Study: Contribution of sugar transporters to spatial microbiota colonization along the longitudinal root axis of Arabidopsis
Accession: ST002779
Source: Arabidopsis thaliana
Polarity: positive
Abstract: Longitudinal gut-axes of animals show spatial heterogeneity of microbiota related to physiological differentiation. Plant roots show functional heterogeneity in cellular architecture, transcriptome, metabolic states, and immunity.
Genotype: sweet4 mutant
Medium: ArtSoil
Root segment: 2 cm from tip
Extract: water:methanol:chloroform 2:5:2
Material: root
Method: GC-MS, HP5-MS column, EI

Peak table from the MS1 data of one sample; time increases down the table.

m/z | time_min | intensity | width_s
243.1 | 15.33 | 4.0e3 | 2
190.0 | 15.33 | 2.9e3 | 3
345.1 | 15.33 | 2.6e3 | 2
233.1 | 15.33 | 1.8e3 | 2
189.0 | 15.34 | 9.0e3 | 2
103.0 | 15.34 | 8.8e3 | 3
117.0 | 15.34 | 5.9e3 | 3
305.1 | 15.34 | 5.7e3 | 2
231.1 | 15.34 | 4.4e3 | 2
435.2 | 15.34 | 3.3e3 | 2
169.0 | 15.34 | 3.1e3 | 2
157.0 | 15.34 | 3.0e3 | 2
143.0 | 15.34 | 3.0e3 | 3
317.1 | 15.34 | 2.4e3 | 2
271.0 | 15.34 | 2.1e3 | 2
362.1 | 15.34 | 1.7e3 | 2
306.1 | 15.34 | 2.1e3 | 2
291.1 | 15.39 | 3.9e3 | 2
247.1 | 15.39 | 2.4e3 | 2
157.0 | 15.39 | 2.9e3 | 2
201.0 | 15.39 | 2.2e3 | 4
293.2 | 15.44 | 8.3e3 | 2
243.0 | 15.46 | 1.8e3 | 2
210.9 | 15.47 | 2.1e3 | 2
332.1 | 15.49 | 2.0e3 | 2
411.1 | 15.50 | 1.9e3 | 2
230.1 | 15.51 | 3.4e3 | 2
116.0 | 15.52 | 6.5e3 | 2
117.0 | 15.53 | 1.3e4 | 4
161.0 | 15.53 | 3.1e3 | 2
361.1 | 15.53 | 4.3e3 | 2
286.2 | 15.54 | 5.3e3 | 2
192.0 | 15.54 | 1.8e3 | 3
160.0 | 15.54 | 1.6e3 | 2
247.0 | 15.54 | 1.5e3 | 3
345.1 | 15.55 | 4.1e3 | 2
423.2 | 15.55 | 2.3e3 | 2
169.0 | 15.55 | 1.7e3 | 3
269.0 | 15.55 | 1.5e3 | 2
189.1 | 15.55 | 1.5e4 | 2
204.1 | 15.55 | 1.1e4 | 2
433.2 | 15.55 | 1.0e4 | 2
129.0 | 15.55 | 9.2e3 | 2
191.0 | 15.55 | 9.2e3 | 3
157.0 | 15.55 | 7.8e3 | 2
435.2 | 15.55 | 7.7e3 | 2
229.1 | 15.55 | 7.2e3 | 2
331.1 | 15.55 | 6.9e3 | 2
143.0 | 15.55 | 6.4e3 | 2
190.1 | 15.55 | 4.3e3 | 2
245.0 | 15.55 | 4.0e3 | 2
279.1 | 15.55 | 2.1e3 | 2
379.1 | 15.55 | 2.1e3 | 2
307.1 | 15.55 | 1.2e4 | 2
277.1 | 15.55 | 1.1e4 | 2
359.1 | 15.55 | 1.0e4 | 2
221.1 | 15.55 | 8.0e3 | 4
291.1 | 15.55 | 4.3e3 | 2
278.1 | 15.55 | 3.6e3 | 2
220.1 | 15.55 | 3.2e3 | 2
102.0 | 15.55 | 2.7e3 | 3
406.1 | 15.55 | 2.3e3 | 2
405.1 | 15.55 | 2.1e3 | 2
407.1 | 15.55 | 2.1e3 | 2
231.1 | 15.56 | 2.2e3 | 3
315.1 | 15.56 | 1.6e3 | 2
297.1 | 15.57 | 2.9e3 | 3
222.0 | 15.58 | 2.4e3 | 3
369.1 | 15.58 | 1.6e3 | 2
281.0 | 15.59 | 3.9e3 | 3
295.1 | 15.59 | 3.6e3 | 3
140.0 | 15.60 | 9.8e3 | 2
170.0 | 15.60 | 1.8e3 | 2
246.0 | 15.61 | 1.7e3 | 2
98.1 | 15.63 | 1.6e4 | 2
84.0 | 15.63 | 9.7e3 | 2
70.1 | 15.63 | 6.4e3 | 2
135.1 | 15.63 | 4.8e3 | 2
174.0 | 15.63 | 4.2e3 | 2
107.0 | 15.63 | 4.0e3 | 2
216.1 | 15.63 | 3.4e3 | 2
68.0 | 15.63 | 3.3e3 | 2
125.1 | 15.63 | 3.2e3 | 2
123.1 | 15.63 | 2.9e3 | 2
167.0 | 15.63 | 1.6e3 | 2
81.1 | 15.63 | 1.6e4 | 2
159.1 | 15.63 | 1.6e4 | 2
143.0 | 15.63 | 1.5e4 | 2
134.0 | 15.63 | 1.3e4 | 2
171.1 | 15.63 | 1.2e4 | 2
229.1 | 15.63 | 1.2e4 | 2
67.1 | 15.63 | 1.1e4 | 2
111.1 | 15.63 | 1.1e4 | 2
72.1 | 15.63 | 1.1e4 | 2
71.1 | 15.63 | 1.1e4 | 2
257.1 | 15.63 | 1.0e4 | 2
105.0 | 15.63 | 1.0e4 | 2
271.2 | 15.63 | 1.0e4 | 2
61.0 | 15.63 | 9.7e3 | 2
89.0 | 15.63 | 8.5e3 | 2
99.1 | 15.63 | 8.4e3 | 2
85.1 | 15.63 | 8.2e3 | 2
227.1 | 15.63 | 8.1e3 | 1
299.2 | 15.63 | 8.0e3 | 2
109.1 | 15.63 | 7.8e3 | 2
215.1 | 15.63 | 6.8e3 | 2
188.1 | 15.63 | 6.6e3 | 2
112.1 | 15.63 | 6.5e3 | 2
157.0 | 15.63 | 6.3e3 | 2
173.1 | 15.63 | 6.1e3 | 2
101.0 | 15.63 | 6.0e3 | 2
283.2 | 15.63 | 5.4e3 | 1
199.1 | 15.63 | 5.3e3 | 2
244.1 | 15.63 | 5.3e3 | 2
93.0 | 15.63 | 5.0e3 | 2
213.1 | 15.63 | 5.0e3 | 2
115.0 | 15.63 | 4.3e3 | 2
96.0 | 15.63 | 4.3e3 | 2
86.0 | 15.63 | 3.8e3 | 2
121.1 | 15.63 | 3.8e3 | 2
230.1 | 15.63 | 3.8e3 | 2
172.0 | 15.63 | 3.6e3 | 2
327.2 | 15.63 | 3.6e3 | 2
87.0 | 15.63 | 3.5e3 | 2
219.1 | 15.63 | 3.5e3 | 2
195.1 | 15.63 | 3.4e3 | 2
154.1 | 15.63 | 3.2e3 | 2
155.0 | 15.63 | 3.2e3 | 2
82.1 | 15.63 | 3.2e3 | 2
91.0 | 15.63 | 3.1e3 | 3
113.1 | 15.63 | 2.7e3 | 3
182.1 | 15.63 | 2.4e3 | 2
311.2 | 15.63 | 2.4e3 | 2
153.1 | 15.63 | 2.3e3 | 2
331.1 | 15.63 | 2.3e3 | 3
88.0 | 15.63 | 2.1e3 | 2
163.0 | 15.63 | 1.7e3 | 2
90.0 | 15.63 | 1.7e3 | 2
110.1 | 15.63 | 1.6e3 | 2
162.0 | 15.63 | 1.6e3 | 2
204.1 | 15.64 | 8.2e3 | 2
169.0 | 15.64 | 5.5e3 | 2
241.1 | 15.64 | 5.1e3 | 2
255.1 | 15.64 | 3.9e3 | 2
259.0 | 15.64 | 2.5e3 | 2
139.0 | 15.64 | 2.2e3 | 2
141.0 | 15.64 | 2.1e3 | 2
168.0 | 15.64 | 2.1e3 | 2
332.1 | 15.64 | 1.7e3 | 1
297.2 | 15.64 | 1.6e3 | 1
231.0 | 15.64 | 3.5e3 | 2
245.1 | 15.64 | 2.4e3 | 2
196.1 | 15.64 | 1.5e3 | 2
258.1 | 15.64 | 3.8e3 | 2
282.1 | 15.70 | 4.4e3 | 2
238.1 | 15.70 | 2.2e3 | 2
169.0 | 15.70 | 2.1e3 | 2
229.0 | 15.70 | 2.0e3 | 2
292.1 | 15.70 | 1.4e4 | 2
333.1 | 15.70 | 1.4e4 | 2
319.1 | 15.70 | 1.1e4 | 2
320.1 | 15.70 | 3.9e3 | 2
277.1 | 15.70 | 3.5e3 | 2
433.2 | 15.70 | 3.2e3 | 2
359.1 | 15.70 | 2.8e3 | 2
157.0 | 15.70 | 2.6e3 | 3
321.1 | 15.70 | 2.5e3 | 2
423.2 | 15.70 | 2.0e3 | 2
305.1 | 15.71 | 1.2e4 | 2
205.1 | 15.71 | 1.1e4 | 2
306.1 | 15.71 | 4.7e3 | 2
307.1 | 15.71 | 4.4e3 | 2
435.2 | 15.71 | 2.0e3 | 2
318.1 | 15.71 | 2.1e3 | 2
201.1 | 15.72 | 2.3e3 | 3
234.0 | 15.73 | 2.8e3 | 2
204.1 | 15.74 | 5.2e3 | 4
264.0 | 15.74 | 1.7e3 | 2
302.0 | 15.85 | 2.0e3 | 2
289.1 | 15.87 | 2.9e3 | 2
200.0 | 15.87 | 1.7e3 | 2
156.0 | 15.88 | 5.1e3 | 2
354.1 | 15.88 | 3.2e3 | 2
292.0 | 15.92 | 2.0e3 | 3
333.1 | 15.93 | 4.1e3 | 2
142.0 | 15.94 | 4.3e3 | 21
101.0 | 15.94 | 1.6e4 | 3
116.0 | 15.94 | 1.1e4 | 3
244.1 | 15.94 | 9.5e3 | 2
115.0 | 15.94 | 6.6e3 | 3
175.0 | 15.94 | 5.3e3 | 3
245.1 | 15.94 | 4.2e3 | 3
70.0 | 15.94 | 4.0e3 | 4
86.0 | 15.94 | 3.9e3 | 3
201.0 | 15.94 | 3.7e3 | 3
61.0 | 15.94 | 2.2e3 | 4
214.0 | 15.94 | 2.1e3 | 2
114.0 | 15.94 | 2.0e3 | 3
286.0 | 15.94 | 1.5e3 | 2
173.0 | 15.95 | 1.4e4 | 3
188.1 | 15.95 | 1.1e4 | 2
172.1 | 15.95 | 9.2e3 | 2
174.0 | 15.95 | 7.3e3 | 2
130.0 | 15.95 | 6.4e3 | 3
187.1 | 15.95 | 6.0e3 | 2
102.0 | 15.95 | 5.6e3 | 3
186.0 | 15.95 | 5.5e3 | 3
242.0 | 15.95 | 4.8e3 | 3
285.0 | 15.95 | 4.4e3 | 2
216.1 | 15.95 | 2.8e3 | 2
357.1 | 15.95 | 2.7e3 | 3
200.0 | 15.95 | 2.5e3 | 3
118.0 | 15.95 | 2.2e3 | 3
330.1 | 15.95 | 2.0e3 | 3
171.1 | 15.95 | 1.2e4 | 3
72.0 | 15.95 | 8.3e3 | 3
132.0 | 15.95 | 7.0e3 | 3
230.1 | 15.95 | 4.2e3 | 12
215.1 | 15.95 | 3.4e3 | 3
228.0 | 15.95 | 2.2e3 | 2
144.0 | 15.95 | 1.9e3 | 4
199.0 | 15.95 | 1.7e3 | 3
99.0 | 15.95 | 6.4e3 | 3
341.0 | 15.95 | 1.6e3 | 4
141.0 | 15.96 | 1.7e3 | 12
158.0 | 16.00 | 3.9e3 | 2
257.1 | 16.00 | 5.8e3 | 9
202.0 | 16.00 | 4.5e3 | 2
84.0 | 16.00 | 3.4e3 | 6
213.0 | 16.00 | 3.0e3 | 2
128.0 | 16.00 | 2.7e3 | 2
170.0 | 16.00 | 2.3e3 | 2
185.0 | 16.00 | 2.2e3 | 2
439.2 | 16.00 | 2.0e3 | 11
227.0 | 16.00 | 6.7e3 | 2
232.1 | 16.00 | 2.8e3 | 2
246.1 | 16.01 | 1.9e3 | 3
438.2 | 16.02 | 3.5e3 | 11
290.0 | 16.02 | 1.5e3 | 2
187.0 | 16.02 | 3.6e3 | 3
308.1 | 16.05 | 9.6e3 | 2
309.1 | 16.05 | 3.6e3 | 5
437.2 | 16.06 | 8.0e3 | 11
323.1 | 16.07 | 6.2e3 | 4
106.0 | 16.08 | 2.0e3 | 18
352.1 | 16.08 | 1.6e3 | 4
277.1 | 16.08 | 5.6e3 | 5
91.0 | 16.08 | 4.6e3 | 8
320.1 | 16.08 | 7.6e3 | 5
248.0 | 16.08 | 4.4e3 | 4
262.0 | 16.09 | 8.3e3 | 5
104.0 | 16.09 | 3.7e3 | 5
105.0 | 16.09 | 3.1e3 | 8
347.1 | 16.09 | 2.4e3 | 8
278.1 | 16.09 | 2.0e3 | 5
307.1 | 16.09 | 1.3e4 | 5
292.1 | 16.09 | 1.8e3 | 6
119.0 | 16.09 | 5.2e3 | 7
345.1 | 16.09 | 3.8e3 | 4
324.1 | 16.09 | 3.7e3 | 4
263.1 | 16.09 | 3.0e3 | 5
334.1 | 16.09 | 2.7e3 | 6
466.1 | 16.09 | 2.1e3 | 6
376.0 | 16.09 | 1.6e3 | 4
117.0 | 16.10 | 1.5e4 | 5
206.1 | 16.10 | 9.9e3 | 4
233.0 | 16.10 | 4.2e3 | 4
351.1 | 16.10 | 4.1e3 | 4
250.0 | 16.10 | 2.6e3 | 4
317.1 | 16.10 | 2.2e3 | 4
157.0 | 16.10 | 7.4e3 | 4
143.0 | 16.10 | 6.0e3 | 4
232.0 | 16.10 | 2.4e3 | 4
287.0 | 16.10 | 2.3e3 | 4
113.0 | 16.10 | 2.1e3 | 4
255.0 | 16.10 | 2.0e3 | 4
346.1 | 16.10 | 1.6e3 | 3
133.0 | 16.10 | 1.3e4 | 7
305.1 | 16.10 | 1.1e4 | 4
229.1 | 16.10 | 7.9e3 | 3
231.0 | 16.10 | 7.7e3 | 2
249.1 | 16.10 | 7.0e3 | 4
321.1 | 16.10 | 6.6e3 | 4
306.1 | 16.10 | 5.9e3 | 6
291.1 | 16.10 | 4.3e3 | 4
97.0 | 16.10 | 2.7e3 | 2
161.0 | 16.10 | 2.4e3 | 4
333.1 | 16.10 | 2.4e3 | 3
335.1 | 16.10 | 1.7e3 | 5
331.1 | 16.10 | 1.1e4 | 3
220.1 | 16.10 | 7.4e3 | 2
221.0 | 16.10 | 6.6e3 | 4
163.0 | 16.10 | 5.8e3 | 3
332.1 | 16.10 | 5.0e3 | 2
203.0 | 16.10 | 4.7e3 | 2
145.0 | 16.10 | 3.1e3 | 4
155.0 | 16.10 | 2.9e3 | 3
247.0 | 16.10 | 2.8e3 | 4
89.0 | 16.10 | 2.6e3 | 9
222.0 | 16.10 | 2.3e3 | 3
177.0 | 16.10 | 2.3e3 | 3
241.0 | 16.10 | 1.7e3 | 2
451.2 | 16.11 | 2.4e3 | 2
151.0 | 16.11 | 1.6e3 | 3
293.0 | 16.11 | 1.6e3 | 4
289.0 | 16.15 | 1.8e3 | 2
288.1 | 16.15 | 1.6e3 | 2
327.1 | 16.16 | 1.8e3 | 2
184.0 | 16.20 | 1.5e3 | 3
441.2 | 16.24 | 6.1e3 | 2
456.2 | 16.24 | 5.3e3 | 2
143.0 | 16.24 | 4.6e3 | 2
343.1 | 16.24 | 4.5e3 | 2
134.0 | 16.24 | 4.2e3 | 2
161.0 | 16.24 | 3.5e3 | 2
203.0 | 16.24 | 2.7e3 | 2
157.0 | 16.24 | 2.5e3 | 2
215.0 | 16.24 | 2.3e3 | 2
317.1 | 16.24 | 1.9e3 | 2
331.0 | 16.24 | 1.6e3 | 3
420.1 | 16.24 | 1.6e3 | 2
291.1 | 16.24 | 1.2e4 | 2
393.2 | 16.24 | 1.1e4 | 2
205.1 | 16.24 | 1.0e4 | 2
293.1 | 16.24 | 7.8e3 | 2
507.3 | 16.24 | 6.9e3 | 2
189.0 | 16.24 | 5.3e3 | 2
206.1 | 16.24 | 4.0e3 | 2
230.1 | 16.24 | 3.8e3 | 2
130.0 | 16.24 | 3.7e3 | 3
304.1 | 16.24 | 3.5e3 | 1
177.0 | 16.24 | 2.9e3 | 2
382.1 | 16.24 | 2.2e3 | 2
245.0 | 16.24 | 1.9e3 | 4
271.0 | 16.24 | 1.7e3 | 2
406.1 | 16.24 | 1.6e3 | 2
345.1 | 16.24 | 1.6e3 | 2
292.1 | 16.25 | 4.8e3 | 2
243.1 | 16.25 | 4.2e3 | 2
190.0 | 16.25 | 3.9e3 | 2
419.2 | 16.25 | 2.9e3 | 2
231.0 | 16.25 | 2.7e3 | 2
135.0 | 16.25 | 2.3e3 | 3
295.0 | 16.25 | 2.0e3 | 3
429.1 | 16.26 | 2.9e3 | 2
281.0 | 16.27 | 1.0e4 | 2
341.0 | 16.27 | 3.3e3 | 3
415.0 | 16.27 | 1.9e3 | 2
327.0 | 16.27 | 1.6e3 | 4
232.1 | 16.27 | 1.2e4 | 2
358.1 | 16.27 | 6.8e3 | 2
117.0 | 16.35 | 5.6e3 | 3
327.2 | 16.36 | 4.4e3 | 2
145.0 | 16.36 | 1.6e3 | 2
361.1 | 16.41 | 2.7e3 | 2
205.1 | 16.44 | 1.5e4 | 2
217.1 | 16.44 | 1.0e4 | 3
103.0 | 16.44 | 6.4e3 | 3
157.0 | 16.44 | 3.6e3 | 2
129.0 | 16.44 | 3.2e3 | 3
229.0 | 16.44 | 2.7e3 | 2
262.1 | 16.44 | 2.5e3 | 2
89.0 | 16.44 | 2.2e3 | 2
305.1 | 16.44 | 1.8e3 | 6
327.3 | 16.44 | 8.8e3 | 2
292.0 | 16.47 | 1.6e3 | 2
290.1 | 16.48 | 4.6e3 | 2
299.0 | 16.48 | 1.7e3 | 2
291.1 | 16.49 | 1.9e3 | 3
202.0 | 16.49 | 3.4e3 | 2
217.1 | 16.50 | 1.0e4 | 2
316.1 | 16.50 | 1.1e4 | 2
301.1 | 16.50 | 4.0e3 | 2
218.0 | 16.50 | 2.9e3 | 2
230.1 | 16.50 | 2.2e3 | 2
216.0 | 16.50 | 1.7e3 | 2
364.1 | 16.51 | 1.7e3 | 2
204.1 | 16.55 | 1.3e4 | 2
293.1 | 16.55 | 3.2e3 | 2
205.1 | 16.55 | 3.6e3 | 2
157.1 | 16.59 | 6.9e3 | 2
139.1 | 16.59 | 3.0e3 | 2
97.0 | 16.59 | 2.7e3 | 3
111.0 | 16.59 | 1.9e3 | 2
143.0 | 16.59 | 1.5e3 | 3
155.1 | 16.60 | 2.9e3 | 2
229.1 | 16.60 | 2.3e3 | 2
83.0 | 16.60 | 2.1e3 | 3
319.1 | 16.64 | 4.4e3 | 4
221.1 | 16.68 | 4.4e3 | 2
222.0 | 16.68 | 1.6e3 | 2
295.0 | 16.68 | 2.9e3 | 1
369.1 | 16.69 | 2.0e3 | 2
126.0 | 16.69 | 6.2e3 | 3
111.1 | 16.69 | 3.3e3 | 3
83.1 | 16.69 | 2.9e3 | 2
143.1 | 16.69 | 2.4e3 | 2
155.0 | 16.70 | 4.6e3 | 2
97.0 | 16.70 | 4.1e3 | 3
231.0 | 16.70 | 1.7e3 | 2
